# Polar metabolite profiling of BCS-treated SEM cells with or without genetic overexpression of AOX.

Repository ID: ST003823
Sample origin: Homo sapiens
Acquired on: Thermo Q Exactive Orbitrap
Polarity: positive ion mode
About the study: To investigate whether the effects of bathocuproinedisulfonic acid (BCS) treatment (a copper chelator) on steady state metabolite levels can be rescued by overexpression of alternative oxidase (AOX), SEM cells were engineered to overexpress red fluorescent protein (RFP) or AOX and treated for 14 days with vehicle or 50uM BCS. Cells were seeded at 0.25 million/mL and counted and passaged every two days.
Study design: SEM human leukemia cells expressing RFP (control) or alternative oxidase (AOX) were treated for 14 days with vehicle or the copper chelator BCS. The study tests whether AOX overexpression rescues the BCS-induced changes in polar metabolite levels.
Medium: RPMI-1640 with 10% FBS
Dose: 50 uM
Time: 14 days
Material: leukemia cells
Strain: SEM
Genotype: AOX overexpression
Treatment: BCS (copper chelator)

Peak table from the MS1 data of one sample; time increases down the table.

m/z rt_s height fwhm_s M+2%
240.142 354 6.7e4 76 -
229.042 354 5.8e4 15 -
203.055 354 5.8e4 18 -
151.111 354 5.3e4 28 -
267.195 354 5.0e4 58 -
496.937 354 4.5e4 13 -
815.691 354 4.4e4 13 -
283.078 354 4.2e4 24 -
226.180 356 5.5e5 81 -
192.050 356 4.8e5 27 -
244.190 356 3.3e5 81 -
404.980 356 1.1e5 28 -
178.159 356 7.9e4 34 -
198.148 356 7.2e4 63 -
310.109 356 6.8e4 68 -
247.042 356 6.6e4 33 -
203.062 356 5.9e4 40 -
270.315 356 5.9e4 41 -
400.252 356 5.9e4 56 -
124.021 356 5.3e4 25 -
260.075 356 4.4e4 35 -
168.138 356 3.5e4 9 -
130.061 357 2.1e5 31 -
229.198 357 1.5e5 64 -
358.366 357 7.5e4 52 -
139.049 357 6.6e4 59 -
85.028 357 6.0e4 18 -
227.138 357 6.0e4 43 -
394.168 357 5.4e4 12 -
272.185 357 5.1e4 73 -
103.955 357 4.5e4 55 -
332.147 357 4.0e4 27 -
112.075 357 4.0e4 38 -
195.137 357 3.5e4 16 -
146.980 359 3.1e5 93 -
132.096 359 2.4e5 13 -
134.117 359 2.2e5 27 -
194.084 359 1.5e5 43 -
133.099 359 1.1e5 19 -
459.068 359 9.6e4 33 -
410.071 359 8.8e4 21 -
338.154 359 7.9e4 16 -
428.081 359 7.3e4 19 -
193.158 359 6.9e4 76 -
336.325 359 6.0e4 67 -
438.376 359 5.7e4 83 -
118.050 359 5.3e4 12 -
147.091 359 5.2e4 27 -
502.242 359 4.6e4 31 -
83.085 359 4.6e4 19 -
297.133 359 4.5e4 64 -
384.293 359 4.4e4 26 -
114.055 359 4.3e4 19 -
211.096 359 4.2e4 22 -
127.072 360 5.9e5 15 -
247.166 360 2.9e5 143 -
630.043 360 2.3e5 42 -
206.065 360 2.2e5 34 -
132.095 360 2.0e5 6 -
370.231 360 1.3e5 19 -
261.155 360 1.0e5 16 -
363.170 360 9.9e4 30 -
198.185 360 6.6e4 52 -
391.001 360 6.1e4 18 -
164.143 360 5.8e4 34 -
156.138 360 5.8e4 59 -
506.255 360 4.9e4 21 -
115.075 360 4.9e4 35 -
167.033 360 4.7e4 30 -
175.148 360 4.6e4 15 -
177.112 360 3.7e4 22 -
283.174 360 3.6e4 27 -
231.097 362 4.6e5 27 -
176.139 362 3.6e5 19 -
836.904 362 2.5e5 36 24
224.076 362 2.1e5 27 -
204.086 362 1.9e5 30 -
199.180 362 1.8e5 43 -
138.122 362 1.5e5 18 -
187.180 362 1.5e5 57 -
168.089 362 8.2e4 16 -
415.026 362 8.0e4 16 -
180.145 362 7.2e4 15 -
268.172 362 6.8e4 18 -
201.051 362 6.4e4 31 -
222.112 362 5.8e4 48 -
356.153 362 5.2e4 7 -
96.044 362 5.2e4 141 -
142.050 362 5.0e4 10 -
270.115 362 4.7e4 27 -
153.065 362 4.4e4 52 -
281.138 362 4.3e4 22 -
648.457 362 4.2e4 50 -
162.076 363 2.5e5 18 -
210.060 363 1.9e5 24 -
219.056 363 7.9e4 34 -
193.133 363 6.8e4 62 -
537.165 363 6.1e4 47 -
75.055 363 3.7e4 42 -
83.060 365 2.7e5 150 -
320.076 365 2.1e5 25 -
91.107 365 1.7e5 18 -
119.083 365 1.1e5 10 -
352.319 365 1.0e5 50 -
377.248 365 8.8e4 18 -
173.128 365 8.4e4 18 -
852.878 365 7.2e4 31 -
215.066 365 6.0e4 38 -
493.074 365 5.9e4 15 -
517.419 365 5.2e4 16 -
230.138 365 5.2e4 25 -
304.149 365 5.2e4 7 -
319.080 365 4.4e4 22 -
132.098 366 1.7e5 7 -
172.133 366 1.6e5 85 -
74.086 366 9.9e4 18 -
118.121 366 8.1e4 27 -
274.273 366 8.0e4 37 -
168.123 366 7.5e4 163 -
338.087 366 7.4e4 24 -
313.174 366 6.9e4 55 -
137.112 366 6.2e4 18 -
113.071 366 5.9e4 36 -
433.037 366 5.6e4 15 -
180.101 366 5.0e4 16 -
207.123 366 4.8e4 64 -
782.951 366 4.7e4 37 -
343.293 366 4.7e4 63 -
703.566 366 4.6e4 21 -
235.169 366 4.4e4 15 -
519.001 366 4.2e4 12 -
254.107 366 4.2e4 28 -
344.204 366 3.8e4 7 -
531.406 366 3.7e4 25 -
296.130 368 2.8e5 195 -
139.124 368 1.7e5 18 -
157.169 368 1.5e5 40 -
90.066 368 1.3e5 12 -
196.060 368 1.2e5 21 -
124.039 368 1.1e5 82 -
139.112 368 8.4e4 38 -
132.142 368 6.6e4 16 -
383.215 368 5.9e4 74 -
245.193 368 5.8e4 57 -
230.174 368 5.6e4 67 -
165.113 368 5.0e4 9 -
302.066 368 4.8e4 13 -
242.086 368 4.8e4 19 -
344.226 368 4.7e4 77 -
270.102 368 4.5e4 51 -
123.040 368 4.2e4 18 -
216.122 368 4.2e4 12 -
482.403 368 4.1e4 19 -
186.112 368 3.9e4 66 -
90.055 369 2.8e5 28 -
185.164 369 2.2e5 25 -
516.036 369 1.7e5 25 -
131.081 369 1.5e5 34 -
155.054 369 1.4e5 15 -
294.081 369 7.5e4 34 -
400.241 369 5.6e4 51 -
156.029 369 5.5e4 25 -
174.112 369 5.0e4 75 -
258.169 369 4.6e4 34 -
328.108 369 4.6e4 25 -
172.169 369 4.4e4 10 -
337.103 369 4.2e4 19 -
323.143 371 7.1e4 16 -
330.160 371 5.1e4 13 -
195.076 371 4.3e4 19 -
133.086 371 4.2e4 60 -
172.060 371 4.0e4 70 -
94.065 371 3.9e4 62 -
758.211 371 3.7e4 46 -
164.066 371 3.4e4 12 -
100.112 372 5.9e5 37 -
233.076 372 3.6e5 55 -
72.044 372 1.7e5 39 -
342.058 372 7.5e4 34 -
820.910 372 5.3e4 37 -
120.061 372 4.8e4 22 -
79.021 372 4.7e4 10 -
121.086 372 4.7e4 85 -
285.205 372 4.0e4 25 -
166.097 372 3.7e4 27 -
138.076 374 3.7e5 25 -
239.148 374 3.4e5 206 -
227.183 374 8.7e4 69 -
145.072 374 5.2e4 9 -
315.121 374 5.2e4 12 -
213.087 374 5.0e4 53 -
354.334 374 4.6e4 43 -
109.101 374 3.9e4 10 -
147.076 374 3.6e4 28 -
137.096 374 3.5e4 12 -
295.056 374 3.5e4 13 -
203.081 375 6.4e4 48 -
151.111 375 5.4e4 39 -
237.195 375 5.2e4 69 -
252.049 375 4.3e4 19 -
129.066 375 4.2e4 30 -
185.117 375 3.8e4 9 -
128.107 375 3.7e4 9 -
396.964 377 5.1e4 39 -
83.085 377 4.4e4 51 -
137.071 377 4.1e4 10 -
164.091 377 4.0e4 15 -
533.441 377 3.9e4 15 -
84.044 378 3.0e5 36 -
143.081 378 2.5e5 31 -
216.086 378 1.9e5 19 -
239.086 378 6.3e4 22 -
294.115 378 5.3e4 46 -
101.115 378 4.8e4 57 -
358.195 378 4.5e4 18 -
281.139 378 4.0e4 48 -
438.076 378 3.8e4 15 -
95.060 378 3.5e4 13 -
156.077 379 1.2e5 21 -
132.080 379 9.4e4 21 -
200.128 379 6.1e4 203 -
253.154 379 5.3e4 49 -
156.081 379 5.1e4 7 -
225.071 379 3.9e4 12 -
150.064 379 3.9e4 10 -
160.017 381 1.7e5 21 -
135.027 381 1.4e5 19 -
159.091 381 1.4e5 19 -
102.051 381 6.9e4 33 -
122.069 381 4.6e4 13 -
124.022 381 4.2e4 13 -
100.112 382 5.7e5 30 -
104.053 382 4.9e5 19 -
137.045 382 3.8e5 21 -
119.081 382 3.4e5 37 -
107.065 382 1.4e5 19 -
804.936 382 1.4e5 48 -
118.065 382 1.1e5 25 -
144.080 382 1.1e5 19 -
300.063 382 6.3e4 54 -
293.195 382 5.5e4 62 -
141.091 382 5.3e4 65 -
515.411 382 4.4e4 7 -
91.039 382 4.3e4 18 -
140.044 384 4.0e5 21 -
157.071 384 2.0e5 22 -
155.075 384 1.9e5 21 -
146.060 384 1.7e5 18 -
157.078 384 6.9e4 16 -
151.057 384 6.5e4 10 -
214.099 384 3.6e4 12 -
156.066 385 2.0e5 16 -
204.105 385 7.2e4 25 -
170.060 385 6.1e4 19 -
157.064 385 5.0e4 18 -
326.252 385 4.4e4 87 -
77.027 385 4.0e4 15 -
180.101 385 3.9e4 56 -
115.075 385 3.8e4 47 -
216.159 385 3.8e4 10 -
295.056 385 3.8e4 35 -
134.035 387 1.8e5 19 -
107.070 387 4.5e4 50 -
130.065 387 4.1e4 19 -
248.169 387 3.8e4 25 -
184.108 388 1.3e5 42 -
158.076 388 1.1e5 19 -
172.067 388 7.2e4 24 -
156.020 388 5.6e4 21 -
124.023 388 5.5e4 15 -
805.938 388 5.2e4 39 -
156.066 390 1.4e5 9 -
186.076 390 1.0e5 59 -
221.091 390 8.9e4 55 -
156.081 390 5.5e4 13 -
208.169 390 4.2e4 48 -
195.137 390 3.9e4 48 -
277.199 390 3.5e4 24 -
109.101 390 3.5e4 42 -
806.933 391 5.0e4 41 -
178.086 391 3.7e4 12 -
409.972 391 3.7e4 26 -
270.115 391 3.6e4 33 -
141.066 393 1.7e5 18 -
118.122 393 1.6e5 18 -
170.117 393 8.7e4 78 -
235.153 393 4.0e4 36 -
179.063 393 3.7e4 11 -
159.076 394 1.3e5 17 -
772.962 394 1.0e5 35 -
445.381 394 5.8e4 65 -
282.119 394 5.4e4 14 -
169.014 394 4.1e4 24 -
279.179 394 3.6e4 32 -
168.138 394 3.6e4 29 -
321.014 394 3.6e4 18 -
202.016 396 4.7e4 45 -
178.122 397 4.5e5 26 -
214.070 397 2.4e5 24 -
165.087 397 7.4e4 11 -
373.278 397 5.3e4 24 -
788.937 397 4.2e4 21 -
424.943 397 4.0e4 38 -
140.070 397 3.8e4 17 -
146.117 397 3.6e4 36 -
90.091 399 2.8e5 17 -
232.081 399 2.2e5 26 -
375.005 399 1.1e5 30 -
372.990 399 6.7e4 66 -
515.411 399 3.5e4 18 -
212.103 400 5.3e4 15 -
391.001 400 5.1e4 36 -
359.011 402 2.0e5 35 -
304.050 402 1.4e5 48 -
388.985 402 9.3e4 30 -
146.045 402 8.6e4 20 -
150.112 402 4.7e4 29 -
218.174 402 3.7e4 11 -
203.175 403 1.3e5 27 -
182.027 405 1.2e5 51 -
190.012 405 5.5e4 15 -
153.053 405 4.3e4 9 -
161.164 407 5.3e5 29 -
173.164 407 1.8e5 15 -
133.072 407 1.3e5 12 -
204.134 407 7.1e4 15 -
205.104 408 3.4e5 14 -
145.072 408 1.4e5 14 -
134.081 408 1.3e5 18 -
247.042 408 4.7e4 32 -
227.086 410 2.2e5 15 -
232.042 410 1.9e5 32 -
408.969 410 1.5e5 36 -
159.149 410 6.9e4 11 -
261.120 410 3.9e4 26 -
345.085 413 1.9e5 30 -
214.032 413 1.4e5 33 -
202.118 414 7.5e4 24 -
120.060 414 4.6e4 17 -
316.041 414 4.4e4 15 -
148.096 416 2.3e5 18 -
461.357 416 1.2e5 100 -
248.169 416 3.8e4 24 -
300.068 417 2.2e5 20 -
397.142 417 1.8e5 14 -
722.503 417 6.6e4 74 -
166.097 417 6.0e4 14 -
115.123 417 5.2e4 35 -
214.143 419 3.9e5 12 -
130.086 419 1.4e5 36 -
124.024 419 1.3e5 21 -
174.204 419 1.0e5 65 -
120.062 419 7.6e4 12 -
286.248 419 4.2e4 42 -
217.154 419 3.8e4 8 -
233.174 419 3.5e4 23 -
165.087 420 5.8e5 8 -
249.107 420 5.7e5 6 -
231.097 420 3.9e5 6 -
166.071 420 3.6e5 6 -
150.058 420 3.5e5 6 -
138.048 420 3.4e5 6 -
434.933 420 3.4e5 6 -
836.904 420 2.0e5 8 -
278.086 420 1.9e5 15 -
86.096 420 1.9e5 6 -
176.139 420 1.9e5 12 -
204.122 420 1.5e5 6 -
440.941 420 1.5e5 23 -
221.112 420 1.2e5 8 -
167.048 420 9.2e4 33 -
210.100 420 6.4e4 60 -
302.242 420 6.3e4 15 -
260.076 420 5.9e4 20 -
337.103 420 5.8e4 15 -
309.040 420 4.9e4 21 -
388.252 420 4.6e4 41 -
112.099 420 3.8e4 12 -
113.071 420 3.7e4 9 -
245.149 420 3.6e4 14 -
456.915 420 3.5e4 8 -
177.148 420 3.5e4 18 -
203.138 422 5.7e5 17 -
120.069 422 7.8e4 15 -
358.195 422 7.6e4 17 -
166.122 422 7.1e4 9 -
157.133 422 6.7e4 27 -
505.383 422 3.5e4 9 -
249.118 422 3.5e4 12 -
410.371 422 3.5e4 39 -
84.044 423 3.1e5 24 -
103.039 423 2.0e5 21 -
367.091 423 1.8e5 21 -
444.377 423 1.6e5 140 -
206.077 423 1.3e5 26 -
224.039 423 9.9e4 20 -
85.028 423 8.0e4 20 -
162.997 423 6.4e4 17 -
162.008 423 6.3e4 36 -
255.008 423 5.0e4 21 -
